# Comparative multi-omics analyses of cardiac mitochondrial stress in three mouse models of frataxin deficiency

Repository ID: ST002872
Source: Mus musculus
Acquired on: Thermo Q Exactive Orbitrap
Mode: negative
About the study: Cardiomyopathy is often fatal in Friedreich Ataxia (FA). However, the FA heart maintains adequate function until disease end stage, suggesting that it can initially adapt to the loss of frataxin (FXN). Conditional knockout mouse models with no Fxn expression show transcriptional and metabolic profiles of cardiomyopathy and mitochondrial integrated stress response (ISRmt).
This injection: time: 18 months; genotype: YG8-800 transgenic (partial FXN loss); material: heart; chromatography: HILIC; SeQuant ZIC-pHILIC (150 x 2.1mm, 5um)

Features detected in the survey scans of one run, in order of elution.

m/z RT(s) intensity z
829.080 836 3.4e4 -
219.051 836 3.2e4 -
153.998 836 2.3e4 -
851.061 836 2.0e4 -
254.991 839 1.4e5 -
206.030 839 3.9e4 -
168.005 839 3.6e4 -
119.039 839 3.1e4 -
130.062 839 2.6e4 -
381.985 840 1.4e5 -
797.138 840 3.0e4 -
159.103 840 2.1e4 -
282.963 841 2.1e5 -
287.963 841 3.1e4 -
554.123 841 2.4e4 -
400.993 841 2.1e4 -
393.008 842 2.8e5 1
284.911 842 1.0e5 -
340.968 842 9.3e4 -
232.952 842 8.5e4 -
304.944 842 6.3e4 -
395.023 842 5.3e4 -
362.997 842 5.1e4 -
342.929 842 3.9e4 -
394.924 842 2.9e4 -
549.952 842 2.0e4 -
222.008 842 2.0e4 -
288.959 844 1.2e5 -
206.967 844 1.0e5 -
377.012 844 7.5e4 -
402.921 844 2.6e4 -
322.957 844 2.2e4 -
118.999 845 2.4e5 -
340.940 845 1.4e5 1
324.919 845 8.8e4 -
149.009 845 6.4e4 -
306.908 845 3.5e4 -
310.930 845 3.1e4 -
325.071 846 1.2e5 -
366.937 846 7.7e4 -
